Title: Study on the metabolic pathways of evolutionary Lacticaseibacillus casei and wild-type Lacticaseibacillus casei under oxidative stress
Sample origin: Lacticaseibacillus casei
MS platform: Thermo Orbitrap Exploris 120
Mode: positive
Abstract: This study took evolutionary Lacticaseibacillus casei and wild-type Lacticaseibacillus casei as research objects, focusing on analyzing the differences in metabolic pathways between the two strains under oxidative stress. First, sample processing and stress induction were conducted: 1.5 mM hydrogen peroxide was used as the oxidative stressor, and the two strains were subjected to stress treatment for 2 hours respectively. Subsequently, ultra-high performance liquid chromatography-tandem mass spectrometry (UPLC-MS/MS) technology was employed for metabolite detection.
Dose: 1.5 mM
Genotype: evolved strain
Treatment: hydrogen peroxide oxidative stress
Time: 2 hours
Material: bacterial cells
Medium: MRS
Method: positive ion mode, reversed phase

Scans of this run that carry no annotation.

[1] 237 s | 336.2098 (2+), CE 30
#ProductMz|RA (%)
72.081|36
86.096|84
120.081|100
126.055|10
132.102|44
171.149|23
183.131|9
195.113|15
199.144|14
217.133|8
245.129|11
296.197|8
342.181|27
393.250|10

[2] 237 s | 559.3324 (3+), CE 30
#ProductMz|RA (%)
151.096|14
155.070|29
157.086|8
175.096|17
177.112|100
195.123|22
199.097|14
226.931|13
239.148|15
243.124|10
283.175|12
287.147|13
360.192|16
361.194|20

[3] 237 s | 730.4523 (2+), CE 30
#ProductMz|RA (%)
151.096|10
155.070|33
157.086|13
175.097|21
177.112|100
195.123|29
199.097|16
221.138|19
239.149|23
243.122|18
283.176|25
287.149|16
327.203|10
371.227|12

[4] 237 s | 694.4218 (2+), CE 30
#ProductMz|RA (%)
155.070|29
157.086|12
175.096|23
177.112|100
195.123|19
199.096|16
221.139|18
239.149|27
243.122|14
283.175|26
287.149|14
327.200|16
331.174|10
371.228|10

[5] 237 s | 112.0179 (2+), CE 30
#ProductMz|RA (%)
79.997|32
88.004|10
89.002|74
91.009|8
91.505|68
98.007|7
99.512|8
100.014|14
100.510|100
101.011|9
112.018|54
117.960|10
135.970|11
140.975|10

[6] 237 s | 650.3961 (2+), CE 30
#ProductMz|RA (%)
137.060|25
151.097|13
155.070|32
175.097|26
177.112|100
195.122|25
199.096|15
221.139|12
239.149|26
279.101|27
283.175|21
287.149|12
327.202|17
371.227|12

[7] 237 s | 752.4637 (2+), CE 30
#ProductMz|RA (%)
151.097|12
153.055|10
155.070|30
157.086|11
175.097|23
177.112|100
195.123|24
199.096|13
221.139|18
239.149|23
243.122|14
283.176|22
287.149|12
327.201|15

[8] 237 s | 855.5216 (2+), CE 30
#ProductMz|RA (%)
151.097|8
155.070|18
157.086|9
175.096|21
177.112|100
195.123|12
199.096|8
221.139|14
239.150|18
243.122|8
283.176|19
287.151|8
327.202|18
371.226|8

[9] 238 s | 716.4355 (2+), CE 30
#ProductMz|RA (%)
151.097|12
155.070|27
175.097|20
177.112|100
195.122|17
199.096|15
221.138|13
239.149|31
243.123|14
283.175|22
287.149|11
327.201|22
371.228|9
375.202|9

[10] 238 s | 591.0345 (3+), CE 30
#ProductMz|RA (%)
155.070|19
175.096|20
177.112|100
178.116|12
195.123|20
199.097|8
221.138|17
239.149|16
243.123|12
283.174|18
327.201|12
371.228|11
415.254|8
459.280|10

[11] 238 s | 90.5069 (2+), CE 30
#ProductMz|RA (%)
44.049|100
45.053|3

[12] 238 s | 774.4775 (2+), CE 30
#ProductMz|RA (%)
151.097|14
155.070|32
157.086|10
175.096|24
177.112|100
195.123|21
199.097|11
221.138|12
239.149|22
243.124|12
283.176|23
327.201|14
331.176|10
371.228|11

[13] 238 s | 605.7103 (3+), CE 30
#ProductMz|RA (%)
151.097|9
155.071|19
175.097|16
177.112|100
195.123|24
219.124|11
221.138|27
226.933|9
239.148|24
243.122|9
283.176|22
327.202|19
371.228|15
415.255|10

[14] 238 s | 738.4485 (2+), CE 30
#ProductMz|RA (%)
155.070|28
157.086|13
175.096|20
177.112|100
195.123|19
199.096|13
221.139|17
239.149|21
243.123|12
283.175|25
327.201|20
331.174|10
371.228|17
459.280|10

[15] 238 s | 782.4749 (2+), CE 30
#ProductMz|RA (%)
155.071|24
175.096|22
177.112|100
195.122|11
199.096|9
221.139|15
239.149|17
243.123|10
283.175|23
287.150|8
327.201|18
371.226|10
375.200|11
415.251|10

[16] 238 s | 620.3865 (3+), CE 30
#ProductMz|RA (%)
155.070|17
157.086|9
175.097|20
177.112|100
195.122|15
199.096|11
221.138|22
239.149|20
243.123|9
283.175|17
287.149|8
327.201|12
371.227|11
415.255|9

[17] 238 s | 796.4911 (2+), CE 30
#ProductMz|RA (%)
151.097|9
155.070|29
175.097|22
177.112|100
195.123|17
199.096|15
215.139|14
221.138|13
239.149|20
243.123|9
283.175|18
287.149|9
327.202|15
371.227|12

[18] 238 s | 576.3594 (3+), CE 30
#ProductMz|RA (%)
151.097|12
155.070|16
157.086|12
175.097|19
177.112|100
178.118|10
181.086|9
195.123|18
221.138|19
226.935|13
239.149|22
283.176|19
327.200|13
371.230|13

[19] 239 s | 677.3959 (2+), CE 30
#ProductMz|RA (%)
151.097|13
155.070|34
157.086|12
175.096|24
177.112|100
178.116|13
195.122|16
199.097|14
239.149|22
243.123|20
283.176|14
287.149|16
371.230|9
375.202|10

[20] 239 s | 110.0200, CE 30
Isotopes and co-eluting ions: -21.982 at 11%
#ProductMz|RA (%)
42.034|19
68.993|8
77.999|100
78.999|18
82.996|4
87.004|90
88.004|44
89.008|11
90.008|7
97.009|4
98.014|8
99.013|5
110.020|41

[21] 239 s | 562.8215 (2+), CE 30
#ProductMz|RA (%)
118.086|25
120.081|18
133.086|87
171.149|51
177.112|22
199.108|36
227.102|55
229.118|19
342.182|24
344.182|48
455.266|39
472.294|27
583.324|100
584.327|28

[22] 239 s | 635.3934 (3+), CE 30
#ProductMz|RA (%)
155.070|16
175.096|22
177.112|100
195.123|21
199.096|13
219.122|10
221.139|16
229.154|11
239.149|20
261.124|24
283.176|22
327.201|11
371.229|12
459.280|10

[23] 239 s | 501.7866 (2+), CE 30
#ProductMz|RA (%)
120.081|15
133.086|85
136.076|35
155.083|20
177.112|18
185.165|59
213.159|33
217.133|25
229.155|100
245.128|27
286.176|24
383.228|42
399.204|14
562.264|12

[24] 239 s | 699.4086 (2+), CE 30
#ProductMz|RA (%)
153.055|9
155.070|38
157.085|8
175.097|24
177.112|100
195.122|21
199.097|16
221.138|11
229.156|11
239.149|23
243.121|11
283.175|12
287.149|11
419.236|9

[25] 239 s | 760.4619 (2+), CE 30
#ProductMz|RA (%)
155.070|28
157.086|10
175.096|19
177.112|100
195.123|14
199.097|11
219.123|10
221.139|14
239.149|27
243.123|10
283.175|24
327.200|20
371.227|13
415.255|10

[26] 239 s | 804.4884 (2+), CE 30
#ProductMz|RA (%)
155.070|31
157.086|12
175.096|28
177.112|100
195.122|14
199.097|14
221.138|21
226.927|15
239.148|17
283.175|25
327.201|23
371.230|13
415.256|13
419.226|12

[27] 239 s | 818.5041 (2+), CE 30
#ProductMz|RA (%)
151.097|10
155.070|26
175.097|23
177.112|100
195.123|17
199.095|13
221.139|13
239.149|15
243.123|9
283.174|20
287.148|12
327.202|14
331.174|10
371.224|9

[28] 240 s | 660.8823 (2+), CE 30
#ProductMz|RA (%)
169.133|26
197.129|45
199.108|59
227.102|100
229.118|36
247.129|18
296.197|63
342.181|28
344.181|93
395.266|17
455.267|38
472.285|18
583.324|63
736.441|29

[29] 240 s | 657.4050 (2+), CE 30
#ProductMz|RA (%)
137.060|31
151.097|16
153.054|9
155.070|28
157.087|9
175.097|24
177.112|100
195.123|26
199.096|17
221.138|13
239.150|34
283.175|18
287.149|12
331.175|15

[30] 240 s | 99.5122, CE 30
#ProductMz|RA (%)
58.029|100
69.033|94
71.049|49
72.044|68
82.028|52
82.065|81

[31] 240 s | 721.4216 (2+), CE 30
#ProductMz|RA (%)
151.098|18
153.055|13
155.071|44
157.086|12
175.097|35
177.112|100
195.122|15
239.149|21
283.175|18
287.146|14
360.192|33
361.193|29
827.814|11
850.140|12

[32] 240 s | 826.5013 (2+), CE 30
#ProductMz|RA (%)
155.071|24
157.086|10
175.096|23
177.112|100
195.122|8
219.121|9
221.138|13
239.148|11
283.177|15
287.148|11
327.200|18
371.226|11
415.252|10
566.550|38

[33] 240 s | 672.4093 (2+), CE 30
#ProductMz|RA (%)
155.070|13
175.097|13
177.112|49
195.124|11
221.138|7
239.149|12
243.123|8
283.175|12
327.201|10
331.175|7
376.224|11
377.226|11
473.276|50
474.279|100

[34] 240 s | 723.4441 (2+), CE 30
#ProductMz|RA (%)
155.071|24
175.096|25
177.112|100
195.123|19
199.096|13
221.138|20
226.924|13
239.149|27
243.123|13
283.175|27
287.149|14
327.202|20
331.175|14
371.229|13

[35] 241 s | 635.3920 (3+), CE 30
#ProductMz|RA (%)
151.097|14
155.071|21
175.097|18
177.112|100
195.123|19
199.096|14
221.138|13
233.128|17
239.148|19
243.124|16
261.124|27
283.176|15
327.202|19
459.277|12

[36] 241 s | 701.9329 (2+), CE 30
#ProductMz|RA (%)
151.097|10
155.070|35
157.087|13
175.097|20
177.112|100
195.123|30
199.097|20
215.140|13
221.138|17
239.149|26
243.123|16
283.175|18
327.201|19
331.176|12

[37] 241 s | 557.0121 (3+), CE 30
#ProductMz|RA (%)
151.097|12
155.071|17
175.097|18
177.112|100
195.123|28
221.139|23
239.149|25
243.122|12
283.175|17
287.151|13
327.201|13
353.216|10
371.227|17
459.280|11

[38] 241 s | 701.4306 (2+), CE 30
#ProductMz|RA (%)
151.096|16
155.070|28
157.086|16
175.097|20
177.112|100
195.122|24
199.097|14
221.139|13
226.931|14
239.149|24
243.125|13
283.175|26
287.148|13
327.204|14

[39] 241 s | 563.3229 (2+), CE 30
#ProductMz|RA (%)
118.086|26
133.086|39
171.149|54
199.108|42
212.119|22
227.103|60
237.160|26
342.182|29
344.182|41
353.197|26
455.267|36
472.293|27
583.324|100
584.326|34

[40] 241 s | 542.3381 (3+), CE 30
#ProductMz|RA (%)
151.097|11
155.070|28
173.081|26
175.097|18
177.112|100
195.122|20
199.097|19
239.150|17
244.130|11
283.174|11
327.201|18
371.230|11
415.256|19
459.278|12

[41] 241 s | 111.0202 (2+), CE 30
#ProductMz|RA (%)
78.999|50
79.997|6
83.997|7
88.004|64
89.002|6
90.507|92
91.505|6
99.512|100
100.014|6
100.510|12
111.020|51
115.964|17
133.974|15
138.980|10

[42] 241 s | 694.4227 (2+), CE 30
#ProductMz|RA (%)
155.070|24
157.086|10
175.097|19
177.112|100
195.122|16
199.097|17
215.139|12
221.138|14
239.148|25
243.124|10
283.174|25
327.200|13
331.177|9
371.231|13

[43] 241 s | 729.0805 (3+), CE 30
#ProductMz|RA (%)
199.108|36
200.139|100
227.103|64
342.180|39
344.182|73
455.268|32
583.324|87
584.326|33
638.350|39
834.473|48
926.498|39
933.543|49
934.542|28
1032.606|30

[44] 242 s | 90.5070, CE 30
#ProductMz|RA (%)
44.049|100
45.053|2
72.081|3

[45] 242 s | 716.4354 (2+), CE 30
#ProductMz|RA (%)
155.071|28
157.086|14
175.096|19
177.112|100
183.149|14
195.123|18
199.096|16
211.142|14
221.138|24
239.148|30
283.175|24
287.150|15
327.201|15
371.227|15

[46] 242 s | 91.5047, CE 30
#ProductMz|RA (%)
44.049|63
45.053|100
47.755|46
49.406|47

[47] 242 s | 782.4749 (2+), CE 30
#ProductMz|RA (%)
155.070|24
157.087|11
175.096|20
177.112|100
195.123|14
217.105|8
221.139|13
239.148|19
283.176|19
327.201|14
328.205|8
331.175|10
371.228|14
463.248|11

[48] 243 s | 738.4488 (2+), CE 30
#ProductMz|RA (%)
151.096|8
155.071|19
157.086|13
175.097|17
177.112|100
195.124|14
221.140|15
239.149|26
243.123|10
283.175|22
287.148|13
327.201|18
331.173|8
371.228|12

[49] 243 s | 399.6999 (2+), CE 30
#ProductMz|RA (%)
85.028|12
89.060|7
116.071|100
120.081|7
133.086|5
136.076|22
162.091|7
233.128|22
261.123|9
261.159|5
275.175|13
303.170|12
359.197|9
377.207|5

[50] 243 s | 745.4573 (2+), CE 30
#ProductMz|RA (%)
155.071|44
175.096|25
177.112|100
195.123|18
199.095|22
221.137|24
238.589|15
239.149|27
283.177|21
310.453|16
331.175|16
360.892|15
367.187|17
787.940|16

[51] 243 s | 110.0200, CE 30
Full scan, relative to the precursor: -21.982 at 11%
#ProductMz|RA (%)
42.034|21
68.993|8
69.994|4
77.999|100
78.999|27
82.997|4
87.004|84
88.004|57
89.008|14
90.008|7
97.009|5
98.014|8
99.014|5
110.020|43

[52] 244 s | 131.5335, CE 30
#ProductMz|RA (%)
78.999|6
86.096|100
88.004|13
100.014|2
111.020|25
112.018|2

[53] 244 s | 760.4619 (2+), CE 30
#ProductMz|RA (%)
155.070|28
175.097|29
177.112|100
199.096|19
221.137|23
239.148|42
283.175|27
327.201|35
459.281|19
546.465|15
629.571|16
647.281|18
705.458|18
895.897|18

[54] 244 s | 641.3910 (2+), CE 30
#ProductMz|RA (%)
133.086|100
136.213|4
137.060|10
151.097|7
155.070|11
177.112|27
195.124|6
199.097|10
201.110|4
229.155|5
239.149|5
243.123|7
271.144|4
283.174|7

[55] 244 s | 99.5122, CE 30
#ProductMz|RA (%)
42.954|47
58.029|96
69.034|100
72.044|53

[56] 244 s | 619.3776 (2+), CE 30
#ProductMz|RA (%)
131.071|9
133.086|100
134.089|8
137.060|7
151.096|5
155.071|9
157.086|6
175.098|5
177.112|26
195.122|10
199.097|5
221.138|5
243.122|5
283.176|7

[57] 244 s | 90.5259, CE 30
#ProductMz|RA (%)
44.049|100
72.081|2

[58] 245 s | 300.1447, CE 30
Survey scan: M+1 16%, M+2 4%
#ProductMz|RA (%)
106.065|1
130.065|3
136.076|1
282.134|1
300.144|100

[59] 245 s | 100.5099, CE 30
#ProductMz|RA (%)
59.060|100

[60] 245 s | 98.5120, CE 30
#ProductMz|RA (%)
57.070|37
70.065|100
71.049|40
80.050|32

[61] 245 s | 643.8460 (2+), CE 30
#ProductMz|RA (%)
199.108|52
213.159|15
227.103|99
229.118|28
342.181|52
344.182|100
427.271|17
455.266|49
456.267|12
472.292|27
486.272|12
555.331|14
583.324|96
584.329|26

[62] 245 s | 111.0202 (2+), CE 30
#ProductMz|RA (%)
69.994|6
78.999|51
83.997|7
88.004|59
90.507|95
91.009|6
91.505|9
99.512|100
100.014|7
100.510|8
111.020|55
115.964|16
133.975|14
138.980|11

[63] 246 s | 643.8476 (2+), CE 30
#ProductMz|RA (%)
199.108|54
213.160|14
227.103|100
229.118|29
247.129|12
342.181|48
344.181|95
345.185|13
427.270|19
455.266|55
472.293|24
555.330|20
583.324|90
584.327|25

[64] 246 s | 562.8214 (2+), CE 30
#ProductMz|RA (%)
118.086|21
133.086|58
171.149|52
177.112|18
199.107|39
227.102|71
245.129|18
342.182|29
344.181|46
455.266|51
472.291|26
555.328|19
583.325|100
809.418|26

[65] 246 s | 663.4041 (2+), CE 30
#ProductMz|RA (%)
155.070|33
175.097|44
177.112|100
181.086|17
195.122|38
197.130|16
229.155|35
327.199|17
383.228|22
409.210|27
495.270|96
551.327|56
607.392|25
1077.159|18

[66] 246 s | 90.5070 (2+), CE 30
#ProductMz|RA (%)
44.049|100
72.081|4

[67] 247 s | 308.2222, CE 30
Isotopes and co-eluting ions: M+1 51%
#ProductMz|RA (%)
59.049|1
290.211|9
308.222|100

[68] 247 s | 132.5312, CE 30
#ProductMz|RA (%)
79.997|4
86.096|100
87.100|6
89.002|6
91.009|2
100.014|3
112.018|12

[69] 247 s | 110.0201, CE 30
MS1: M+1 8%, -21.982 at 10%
#ProductMz|RA (%)
42.034|17
68.993|8
69.994|2
77.999|74
78.999|17
87.004|73
88.004|59
89.008|18
90.008|8
97.009|6
98.014|12
99.013|5
110.020|100

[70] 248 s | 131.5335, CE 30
#ProductMz|RA (%)
42.034|3
78.999|9
86.096|100
88.004|17
89.002|2
100.014|3
111.020|33
112.018|4
115.964|2

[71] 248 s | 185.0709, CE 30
#ProductMz|RA (%)
70.065|3
86.060|3
98.962|2
99.969|14
116.972|8
117.980|78
125.972|2
127.975|12
139.988|11
140.996|23
143.959|17
157.097|2
161.969|7
185.071|100

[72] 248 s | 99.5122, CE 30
#ProductMz|RA (%)
58.029|100
69.034|65
71.049|39
72.044|71
72.081|38
72.917|33
82.065|34
83.013|36

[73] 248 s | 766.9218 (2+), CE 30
#ProductMz|RA (%)
169.134|39
199.108|20
227.103|32
229.118|18
310.140|27
344.182|50
381.212|57
409.208|100
455.269|33
508.278|39
583.323|73
584.329|18
926.493|42
927.502|20

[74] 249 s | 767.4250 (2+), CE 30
#ProductMz|RA (%)
169.134|46
197.129|20
199.108|21
227.102|43
310.139|19
344.182|52
381.214|44
409.208|100
455.265|21
508.274|33
583.324|79
584.326|25
926.502|33
927.500|23

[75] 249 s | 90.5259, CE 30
#ProductMz|RA (%)
44.049|100
72.081|4

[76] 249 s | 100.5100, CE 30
#ProductMz|RA (%)
59.060|100

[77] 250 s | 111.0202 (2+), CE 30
#ProductMz|RA (%)
69.994|7
78.999|57
83.997|9
88.004|53
89.002|6
90.507|100
91.009|7
91.505|7
99.512|94
100.510|10
111.020|48
115.964|16
133.975|13
138.980|10

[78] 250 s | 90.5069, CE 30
#ProductMz|RA (%)
44.049|100
72.081|3
88.004|2

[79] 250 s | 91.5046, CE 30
#ProductMz|RA (%)
44.049|58
44.996|38
45.053|100
47.057|27

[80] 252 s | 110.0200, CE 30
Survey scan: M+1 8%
#ProductMz|RA (%)
42.034|22
68.993|9
69.994|3
77.999|92
78.999|28
83.997|2
87.004|79
88.004|87
89.008|24
90.008|10
97.009|8
98.014|13
99.013|6
110.020|100

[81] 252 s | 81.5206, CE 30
#ProductMz|RA (%)
40.018|16
54.034|100
70.013|25

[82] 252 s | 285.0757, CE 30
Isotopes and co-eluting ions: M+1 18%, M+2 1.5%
#ProductMz|RA (%)
270.052|2
285.075|100

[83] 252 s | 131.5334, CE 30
#ProductMz|RA (%)
42.034|3
78.999|10
86.096|100
88.004|19
89.002|2
91.009|3
100.014|3
111.020|49
112.018|6
115.964|3

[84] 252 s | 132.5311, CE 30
#ProductMz|RA (%)
79.997|4
86.096|100
87.100|6
89.002|9
91.009|3
92.006|2
100.014|4
101.011|2
111.020|3
112.018|19

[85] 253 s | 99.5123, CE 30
#ProductMz|RA (%)
58.029|78
69.033|100
72.044|65
72.081|59
92.117|30
93.975|37

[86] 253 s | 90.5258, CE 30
#ProductMz|RA (%)
44.049|100
45.053|2
72.044|2
72.081|3

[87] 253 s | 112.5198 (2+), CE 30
#ProductMz|RA (%)
79.997|44
80.995|7
89.002|64
90.001|10
91.505|88
92.006|8
92.503|13
100.510|100
101.011|10
101.509|15
112.519|8
117.959|13
135.970|12
140.975|9

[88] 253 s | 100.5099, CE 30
#ProductMz|RA (%)
59.060|100

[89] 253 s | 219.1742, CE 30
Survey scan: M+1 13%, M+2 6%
#ProductMz|RA (%)
203.143|8
219.174|100

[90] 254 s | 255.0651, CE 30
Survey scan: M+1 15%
#ProductMz|RA (%)
55.965|1
57.988|1
86.096|1
199.076|1
255.065|100

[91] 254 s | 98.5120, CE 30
#ProductMz|RA (%)
55.054|26
56.965|41
57.070|49
69.034|27
70.065|100
71.049|38
